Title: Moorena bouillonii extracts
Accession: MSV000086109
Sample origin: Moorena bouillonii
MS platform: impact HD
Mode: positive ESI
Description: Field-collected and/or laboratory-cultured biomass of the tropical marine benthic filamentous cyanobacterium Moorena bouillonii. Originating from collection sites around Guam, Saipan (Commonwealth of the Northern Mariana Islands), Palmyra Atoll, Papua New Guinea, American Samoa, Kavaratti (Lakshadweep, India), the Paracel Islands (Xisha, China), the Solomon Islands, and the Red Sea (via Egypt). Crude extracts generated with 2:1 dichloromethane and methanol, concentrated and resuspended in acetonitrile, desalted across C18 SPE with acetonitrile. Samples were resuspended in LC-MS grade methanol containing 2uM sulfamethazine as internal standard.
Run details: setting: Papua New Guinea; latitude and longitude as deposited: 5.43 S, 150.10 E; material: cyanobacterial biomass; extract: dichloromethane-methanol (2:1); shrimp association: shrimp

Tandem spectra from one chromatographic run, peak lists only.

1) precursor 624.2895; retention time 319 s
strong (>30%): 622.0283
medium (5-30%): 540.0034
weak (<5%): 477.9844

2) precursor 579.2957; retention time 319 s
strong (>30%): 579.2944 561.2850
medium (5-30%): 562.2877 577.2792 461.2285 460.2219
weak (<5%): 563.2930 533.2515 551.2604 473.2292 463.2159 311.2470 477.2531 523.3022

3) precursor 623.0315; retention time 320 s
strong (>30%): 623.0313 540.0038
medium (5-30%): 477.9857 558.0148 393.9626 475.9899 455.9823 413.9705 331.9440 415.9668 541.0062 351.9511 289.9311 457.9782

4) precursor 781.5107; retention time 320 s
strong (>30%): 781.5086 707.4349 708.4395
medium (5-30%): 495.2899 567.3124 763.5006 568.3159 301.0780 637.3898 709.4449 764.5035 554.3045 413.2077 385.1747

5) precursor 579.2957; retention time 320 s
strong (>30%): 579.2949 561.2836
medium (5-30%): 562.2887 461.2260 577.2814 311.2484 533.2502 460.2219 563.2922
weak (<5%): 462.2306 477.2650 523.2928 576.5519 549.2809

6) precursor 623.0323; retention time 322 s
strong (>30%): 623.0316 540.0035 477.9845
medium (5-30%): 558.0153 393.9634 475.9899 455.9827 413.9697 415.9657 541.0059 331.9434 351.9505 289.9319
weak (<5%): 457.9774

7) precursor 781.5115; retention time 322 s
strong (>30%): 781.5120 707.4355 567.3142 495.2888
medium (5-30%): 708.4410 679.4032 763.4969 554.3034 301.0784 764.5031 637.3927 568.3179 385.1752 609.3599

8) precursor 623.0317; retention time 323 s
strong (>30%): 623.0317 540.0036 477.9846
medium (5-30%): 558.0154 475.9889 393.9632 455.9823 413.9709 415.9659 331.9426 541.0045 351.9500 289.9304 457.9771

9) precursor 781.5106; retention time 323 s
strong (>30%): 781.5106 679.4041 707.4360 708.4403
medium (5-30%): 495.2886 680.4066 567.3113 763.5012 301.0758 385.1773 496.2942 554.3041 764.5012 637.3933

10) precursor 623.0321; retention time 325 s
strong (>30%): 623.0317 540.0042 477.9843
medium (5-30%): 558.0146 393.9633 475.9891 455.9819 415.9656 413.9704 541.0045 331.9447 351.9507 289.9309 457.9776

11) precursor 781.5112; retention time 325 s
strong (>30%): 679.4041 781.5112 707.4373 680.4081
medium (5-30%): 495.2903 708.4391 763.4998 567.3118 681.4115 764.5041 385.1746 301.0772 637.3962 667.4091

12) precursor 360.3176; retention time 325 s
strong (>30%): 105.0410 360.3170
medium (5-30%): 122.0696 106.0444 256.2491
weak (<5%): 103.0258

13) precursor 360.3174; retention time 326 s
strong (>30%): 105.0412 360.3175
medium (5-30%): 122.0696 106.0446 256.2491

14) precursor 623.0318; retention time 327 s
strong (>30%): 623.0324 540.0043 477.9861
medium (5-30%): 558.0150 393.9629 475.9892 455.9827 413.9720 415.9675 331.9440 541.0068 351.9514 289.9305 457.9774

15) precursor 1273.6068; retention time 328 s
strong (>30%): 637.3024 638.3057
medium (5-30%): 619.2916 620.2949 639.3086
weak (<5%): 559.2692

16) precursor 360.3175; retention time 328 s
strong (>30%): 105.0412
medium (5-30%): 360.3173 122.0695 106.0441

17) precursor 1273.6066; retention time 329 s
strong (>30%): 637.3026 638.3060 619.2919
medium (5-30%): 620.2947 639.3085
weak (<5%): 559.2693

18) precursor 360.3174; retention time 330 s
strong (>30%): 105.0411
medium (5-30%): 360.3171 122.0698 256.2491 106.0444
weak (<5%): 103.0252

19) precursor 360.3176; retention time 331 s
strong (>30%): 105.0412
medium (5-30%): 360.3172 122.0697 106.0442 256.2494

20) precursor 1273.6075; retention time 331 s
strong (>30%): 637.3024 638.3057
medium (5-30%): 619.2922 620.2950 639.3081

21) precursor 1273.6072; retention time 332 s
strong (>30%): 637.3022 638.3054 619.2919
medium (5-30%): 620.2947 639.3089
weak (<5%): 559.2684

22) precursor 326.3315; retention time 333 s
strong (>30%): 326.3316 256.2494
medium (5-30%): 257.2519
weak (<5%): 88.0453 102.0621

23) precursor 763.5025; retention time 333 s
strong (>30%): 763.4989
medium (5-30%): 495.2943 743.2502 745.2471 685.2164 761.2610
weak (<5%): 637.2936 683.2260 659.2813 509.2684 496.2903 761.4908 291.1811 660.2811

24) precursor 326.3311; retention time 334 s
strong (>30%): 326.3315 256.2488
medium (5-30%): 257.2512
weak (<5%): 88.0438 102.0617 172.1498

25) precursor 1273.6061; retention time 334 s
strong (>30%): 637.3023 638.3076 619.2916
medium (5-30%): 659.2822 620.2980 639.3109 559.2686 660.2871
weak (<5%): 621.3016

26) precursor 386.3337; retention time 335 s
strong (>30%): 105.0411 386.3357
medium (5-30%): 122.0696 106.0448

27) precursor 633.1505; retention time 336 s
strong (>30%): 559.2688 633.1500 619.2919
medium (5-30%): 587.2661 560.2733 357.0604 620.2927 355.0591 223.0476
weak (<5%): 503.2415 549.2845 356.0625 225.0314 459.2133

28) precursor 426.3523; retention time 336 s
strong (>30%): 366.3280 394.3246
medium (5-30%): 367.3313 395.3286 162.0906

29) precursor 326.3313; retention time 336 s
strong (>30%): 326.3311 256.2491
medium (5-30%): 257.2526
weak (<5%): 158.1340 88.0444 172.1488 251.1067

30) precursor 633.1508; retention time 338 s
strong (>30%): 633.1489 559.2695
medium (5-30%): 619.2916 357.0590 223.0449 560.2733 301.0469 587.2670 356.0627 355.0604 361.0172 286.9958 225.0410 503.2390

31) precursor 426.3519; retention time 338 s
strong (>30%): 366.3276 394.3236
medium (5-30%): 367.3317 395.3276 162.0901
weak (<5%): 102.0616 368.3333 426.3513

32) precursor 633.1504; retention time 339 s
strong (>30%): 633.1503
medium (5-30%): 559.2681 357.0590 619.2911 223.0458 355.0598 299.0496 587.2619 356.0626 284.9974
weak (<5%): 361.0179 503.2391 225.0450 301.0478

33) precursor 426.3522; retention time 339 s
strong (>30%): 366.3282 394.3250
medium (5-30%): 367.3312 395.3290 162.0893 368.3357
weak (<5%): 102.0638

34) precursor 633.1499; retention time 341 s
strong (>30%): 633.1496 559.2679 619.2911
medium (5-30%): 357.0578 587.2655 355.0584 560.2732 503.2422 356.0646 620.2950 358.0586 284.9963 165.1063 225.0287

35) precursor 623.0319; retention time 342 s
strong (>30%): 621.3073 623.0316 540.0035
medium (5-30%): 561.2849 477.9853 558.0143 393.9640 475.9903 455.9827 562.2869 415.9667 413.9706 331.9446 541.0062

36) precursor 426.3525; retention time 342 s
strong (>30%): 366.3280 367.3341 390.2742 394.3251
medium (5-30%): 380.3779 162.0880 395.3265 102.0629 391.2760 70.0323 381.3867 163.0905 151.0532 121.0771

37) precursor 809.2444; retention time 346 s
strong (>30%): 414.2636 413.2605 809.2408 731.2159 415.2668 791.2313
medium (5-30%): 673.2961 732.2096 792.2307 674.3041 643.2914 416.2609 302.1362 421.3383

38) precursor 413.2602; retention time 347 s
strong (>30%): 413.2592 301.1287 188.9957
medium (5-30%): 170.9837 302.1305 189.9985
weak (<5%): 145.0771 411.3350 397.3440 125.0693 105.0420 225.1452

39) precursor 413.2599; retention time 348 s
strong (>30%): 413.2596 301.1287
medium (5-30%): 188.9966 302.1299 170.9834
weak (<5%): 319.1403

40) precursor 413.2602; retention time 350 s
strong (>30%): 413.2596 301.1289
medium (5-30%): 188.9965 302.1319 170.9847
weak (<5%): 189.9998

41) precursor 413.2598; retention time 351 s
strong (>30%): 413.2596 301.1292
medium (5-30%): 188.9962 302.1325 170.9838

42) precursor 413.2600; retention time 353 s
strong (>30%): 413.2596 301.1293
medium (5-30%): 188.9960 302.1316 170.9848

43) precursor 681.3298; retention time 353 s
strong (>30%): 594.3193 681.3293 595.3223 580.3031
medium (5-30%): 635.2877 593.3120 565.2798 581.3071 579.2951 575.2642 493.2557 621.3074 521.2872 596.3251

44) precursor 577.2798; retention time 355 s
strong (>30%): 549.2838 503.2407 550.2874 577.2790
medium (5-30%): 504.2442 575.1434 574.1458 476.2173 551.2906 421.2331

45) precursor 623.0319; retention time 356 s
strong (>30%): 623.0313 540.0037 621.3063 561.2842 477.9850
medium (5-30%): 558.0146 475.9898 393.9627 455.9821 562.2874 413.9704 415.9659 541.0059 331.9430

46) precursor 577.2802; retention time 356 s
strong (>30%): 549.2840 503.2413 550.2870 577.2797
medium (5-30%): 504.2439 476.2177 551.2912 421.2326
weak (<5%): 575.1442

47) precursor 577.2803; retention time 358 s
strong (>30%): 549.2843 503.2415 550.2879 577.2798
medium (5-30%): 504.2437 476.2163 551.2919 421.2310
weak (<5%): 575.1453

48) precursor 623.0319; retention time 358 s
strong (>30%): 623.0317 540.0042 621.3073 561.2849 477.9849
medium (5-30%): 558.0153 475.9893 393.9639 455.9828 562.2881 415.9671 413.9707 541.0076 331.9442

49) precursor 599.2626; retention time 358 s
strong (>30%): 599.2627
medium (5-30%): 596.2840
weak (<5%): 506.2514 552.2953 571.2308 498.2000 400.9793 597.4023 223.0516 483.1796 505.2503 268.2513 105.0425 165.1048

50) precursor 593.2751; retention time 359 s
strong (>30%): 503.2409 593.2747 549.2841 504.2440
medium (5-30%): 550.2879 505.2436 565.2778
weak (<5%): 521.2888

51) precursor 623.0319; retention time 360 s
strong (>30%): 623.0317 540.0040 477.9846
medium (5-30%): 558.0156 393.9629 475.9897 455.9829 415.9662 413.9701 331.9431 541.0070 351.9510 621.3076 289.9301

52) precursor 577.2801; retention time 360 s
strong (>30%): 549.2843 503.2408 577.2793 550.2869
medium (5-30%): 504.2451 476.2182 551.2910 421.2332
weak (<5%): 505.2457

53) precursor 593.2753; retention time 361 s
strong (>30%): 503.2411 593.2748 549.2842 504.2439
medium (5-30%): 550.2873 565.2787 505.2434
weak (<5%): 521.2878

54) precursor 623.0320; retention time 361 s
strong (>30%): 623.0311 540.0032 477.9851
medium (5-30%): 558.0143 393.9632 475.9890 455.9831 415.9656 413.9701 541.0060 331.9436 351.9496 289.9310
weak (<5%): 457.9793

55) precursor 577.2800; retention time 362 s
strong (>30%): 549.2842 503.2410 550.2878 577.2792
medium (5-30%): 504.2449 476.2161 551.2905 421.2315

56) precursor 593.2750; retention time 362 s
strong (>30%): 503.2409 593.2748 549.2842 504.2440
medium (5-30%): 550.2874 565.2788 505.2435
weak (<5%): 521.2870

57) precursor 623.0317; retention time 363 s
strong (>30%): 623.0314 540.0039
medium (5-30%): 477.9846 558.0144 393.9632 475.9897 455.9825 413.9702 415.9656 331.9434 541.0067 351.9510
weak (<5%): 289.9306 457.9769

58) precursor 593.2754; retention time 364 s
strong (>30%): 503.2409 593.2745 549.2840 504.2441
medium (5-30%): 550.2868 565.2781 505.2437
weak (<5%): 521.2868 421.2326

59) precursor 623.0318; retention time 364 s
strong (>30%): 623.0312 540.0039 477.9848
medium (5-30%): 558.0143 475.9891 393.9633 455.9835 415.9662 413.9704 331.9436 541.0047 351.9505 289.9309 457.9775

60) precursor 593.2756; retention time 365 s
strong (>30%): 503.2412 593.2751 549.2847 504.2443
medium (5-30%): 550.2881 565.2802 505.2444
weak (<5%): 521.2880 421.2314

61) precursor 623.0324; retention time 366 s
strong (>30%): 623.0318 540.0040 477.9850
medium (5-30%): 558.0157 393.9634 475.9892 455.9833 413.9699 415.9660 541.0065 331.9443 351.9517 289.9314
weak (<5%): 457.9792

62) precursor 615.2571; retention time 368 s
strong (>30%): 615.2578
weak (<5%): 595.2443 612.4395 165.1047 613.4431 119.0582 540.0057 217.1439 362.1837 613.2565 121.0748 268.1994 133.0764 587.2246

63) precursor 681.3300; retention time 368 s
strong (>30%): 593.2755 681.3293 594.2783 549.2844
medium (5-30%): 635.2868 503.2412 550.2879 636.2901 595.2811 575.2637 504.2454
weak (<5%): 608.2971 622.3147 607.2905

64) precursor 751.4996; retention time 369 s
strong (>30%): 751.4993 495.2898
medium (5-30%): 496.2933
weak (<5%): 311.2476 497.2953

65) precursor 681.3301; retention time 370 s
strong (>30%): 593.2756 681.3295 594.2784 549.2845
medium (5-30%): 635.2868 503.2415 550.2876 636.2903 595.2814 575.2648 504.2443
weak (<5%): 608.2971 622.3148 607.2916

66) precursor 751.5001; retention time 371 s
strong (>30%): 751.4996 495.2893
medium (5-30%): 496.2923
weak (<5%): 311.2487 497.2934

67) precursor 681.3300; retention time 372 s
strong (>30%): 593.2754 681.3293 594.2784 549.2843
medium (5-30%): 635.2867 503.2411 550.2872 636.2899 595.2814 504.2439 575.2641
weak (<5%): 622.3139

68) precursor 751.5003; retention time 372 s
strong (>30%): 751.5001 495.2896
medium (5-30%): 496.2925
weak (<5%): 311.2441 497.2928

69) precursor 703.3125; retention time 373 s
strong (>30%): 355.0603 703.3135 223.0465 299.0495 359.0193
medium (5-30%): 356.0603 701.3322 284.9964 357.0567 615.2922 225.0257 371.0920 429.0812 616.2974

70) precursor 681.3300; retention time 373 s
strong (>30%): 593.2753 681.3293 594.2787 549.2844
medium (5-30%): 635.2865 503.2415 550.2874 636.2897 595.2811 504.2444 575.2640
weak (<5%): 622.3145 607.2925

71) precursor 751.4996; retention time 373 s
strong (>30%): 751.4991 495.2890
medium (5-30%): 496.2939
weak (<5%): 311.2482 497.2974

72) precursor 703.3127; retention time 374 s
strong (>30%): 703.3109 355.0604 701.3332 299.0502 359.0187 223.0467
medium (5-30%): 615.2934 356.0609 371.0926 284.9985 657.2935 357.0605 225.0264 599.2612

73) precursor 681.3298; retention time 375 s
strong (>30%): 593.2755 681.3292 594.2784 549.2844
medium (5-30%): 635.2866 503.2415 550.2877 559.2693 636.2903 595.2806 504.2451 575.2640
weak (<5%): 633.3077 679.3502

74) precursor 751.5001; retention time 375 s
strong (>30%): 751.4995 495.2896
medium (5-30%): 496.2919 749.5217 311.2467 497.2980
weak (<5%): 748.6490 748.6912 467.2586 748.4966

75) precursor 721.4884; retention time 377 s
strong (>30%): 721.4887
medium (5-30%): 495.2876 467.2560
weak (<5%): 496.2914 311.2500 718.6539 468.2638 719.6503 283.2119 719.4659 237.2086 473.3062 497.2936 718.3317

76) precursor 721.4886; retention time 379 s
strong (>30%): 721.4885
medium (5-30%): 495.2898 467.2588
weak (<5%): 496.2928 468.2606 311.2457 718.6526 719.6560 127.0134 237.2051 283.2131 700.2056 312.2504 473.3059

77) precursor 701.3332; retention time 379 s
strong (>30%): 701.3328 311.2475
medium (5-30%): 283.2138 519.4385 656.2981 657.3031 556.2421 312.2504 520.4397 541.2197 658.3092 655.2899 596.2850 284.2185

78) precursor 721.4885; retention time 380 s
strong (>30%): 721.4879
medium (5-30%): 495.2894 467.2592
weak (<5%): 496.2918 311.2469 468.2627 718.6522 283.2146 718.3341 473.3032 497.2970 719.6528 127.0135 237.2068

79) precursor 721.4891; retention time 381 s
strong (>30%): 721.4883
medium (5-30%): 495.2896 467.2561
weak (<5%): 496.2940 468.2645 311.2459 718.3319 718.6506 719.6570 283.2152 700.2001 237.2046 701.2049 312.2501

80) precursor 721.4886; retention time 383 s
strong (>30%): 721.4885
medium (5-30%): 495.2886 467.2570
weak (<5%): 496.2916 311.2481 468.2603 700.2040 718.6517 283.2127 497.2941 701.2088 640.1812 719.6544 718.3362

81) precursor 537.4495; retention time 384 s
strong (>30%): 311.2462 283.2137 519.4373
medium (5-30%): 121.0746 135.0909 109.0732 312.2503 284.2169 537.4492 149.1092 520.4405 95.0555 123.0896 137.1102

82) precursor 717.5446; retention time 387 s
strong (>30%): 697.2010 699.2029 637.1805 639.1817 667.1771 700.2051 698.2083
medium (5-30%): 665.1729 638.1879 640.1818 495.2907 666.1779 311.2479 715.2191

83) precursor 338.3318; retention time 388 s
strong (>30%): 256.2498 167.9729
medium (5-30%): 338.3306 97.0712 83.0529 88.0436 109.0725 95.0547 100.0460 111.0883 121.0751 85.0691 107.0569 149.1071

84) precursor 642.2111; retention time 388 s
strong (>30%): 355.0601 237.0638 299.0504 356.0604
medium (5-30%): 284.9974 357.0556 359.0196 223.0462 371.0914 238.0642 281.0373 300.0532 239.0641 266.9833

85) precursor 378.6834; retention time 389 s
strong (>30%): 105.0410
medium (5-30%): 106.0443 132.0568 376.3448 251.1049 103.0252 340.3492 243.1108 79.0207 377.1712

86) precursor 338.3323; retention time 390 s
strong (>30%): 167.9722 256.2491
medium (5-30%): 338.3298 257.2538 100.0466 296.3142 95.0565 83.0558 149.1081 114.0653 163.1255 93.0388 97.0729 109.0714

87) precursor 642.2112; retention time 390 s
strong (>30%): 355.0607 237.0632 299.0495 284.9973 356.0620
medium (5-30%): 359.0192 223.0468 357.0590 225.0262 281.0394 371.0934 300.0509 238.0647 429.0833

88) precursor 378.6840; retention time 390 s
strong (>30%): 105.0408
medium (5-30%): 106.0447 103.0247 79.0210 251.1041

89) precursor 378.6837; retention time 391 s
strong (>30%): 105.0410
medium (5-30%): 79.0211 103.0261 106.0458
weak (<5%): 132.0557 251.1040

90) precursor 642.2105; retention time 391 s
strong (>30%): 355.0606 237.0631 299.0494 284.9966 356.0619
medium (5-30%): 359.0201 223.0462 357.0592 238.0631 371.0926 225.0264 300.0499 281.0385 266.9852

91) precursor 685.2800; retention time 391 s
strong (>30%): 667.2697 593.2308 668.2717 669.2700 595.2311 594.2345 621.2277
medium (5-30%): 685.2808 622.2282 623.2286 670.2694 596.2346 557.2528
weak (<5%): 493.1735
